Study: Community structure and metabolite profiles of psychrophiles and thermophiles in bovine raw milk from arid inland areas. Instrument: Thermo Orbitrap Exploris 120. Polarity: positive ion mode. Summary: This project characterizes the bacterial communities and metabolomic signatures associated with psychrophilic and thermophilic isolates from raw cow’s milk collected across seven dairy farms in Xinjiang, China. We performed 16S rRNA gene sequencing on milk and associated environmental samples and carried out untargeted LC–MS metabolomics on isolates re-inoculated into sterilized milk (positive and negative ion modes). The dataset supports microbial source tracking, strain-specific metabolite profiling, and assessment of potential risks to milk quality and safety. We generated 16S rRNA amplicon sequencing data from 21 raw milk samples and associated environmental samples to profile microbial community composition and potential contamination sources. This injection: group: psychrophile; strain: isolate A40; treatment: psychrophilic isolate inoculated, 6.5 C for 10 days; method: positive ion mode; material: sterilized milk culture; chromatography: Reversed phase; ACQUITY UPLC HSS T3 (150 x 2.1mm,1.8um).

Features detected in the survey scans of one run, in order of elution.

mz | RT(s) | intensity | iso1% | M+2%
636.4852 | 412 | 2.9e5 | - | -
469.4260 | 412 | 2.8e5 | - | -
862.2327 | 412 | 2.4e5 | - | -
844.0143 | 412 | 2.2e5 | - | -
768.5564 | 412 | 2.1e5 | - | -
343.2120 | 412 | 1.9e5 | - | -
812.5571 | 412 | 1.2e5 | - | -
445.1213 | 412 | 1.1e5 | - | -
458.3063 | 413 | 3.2e5 | 40 | -
476.3173 | 413 | 3.1e5 | - | -
364.2038 | 413 | 2.7e5 | - | -
354.4103 | 413 | 2.3e5 | - | -
556.5310 | 413 | 2.0e5 | - | -
848.8047 | 413 | 1.8e5 | - | -
700.6457 | 413 | 1.7e5 | - | -
375.1213 | 413 | 1.5e5 | - | -
396.7176 | 413 | 1.4e5 | - | -
488.4838 | 413 | 1.4e5 | - | -
239.1494 | 413 | 1.4e5 | - | -
231.1246 | 413 | 1.3e5 | - | -
421.7335 | 413 | 2.1e5 | - | -
781.9646 | 413 | 1.5e5 | - | -
844.2105 | 413 | 1.3e5 | - | -
102.1279 | 413 | 1.3e5 | - | -
457.3512 | 413 | 1.2e5 | - | -
475.3309 | 413 | 1.2e5 | - | -
690.1604 | 413 | 1.1e5 | - | -
843.6139 | 413 | 1.9e5 | - | -
539.1656 | 413 | 1.7e5 | - | -
554.4436 | 413 | 1.6e5 | - | -
595.1613 | 413 | 1.4e5 | - | -
425.2329 | 413 | 1.4e5 | - | -
327.2533 | 413 | 1.3e5 | - | -
452.3958 | 413 | 1.1e5 | - | -
186.9813 | 413 | 1.7e5 | - | -
496.4736 | 413 | 1.6e5 | - | -
722.4786 | 413 | 1.3e5 | - | -
397.4242 | 413 | 1.1e5 | - | -
367.2465 | 414 | 2.9e5 | - | -
158.1542 | 414 | 1.6e5 | - | -
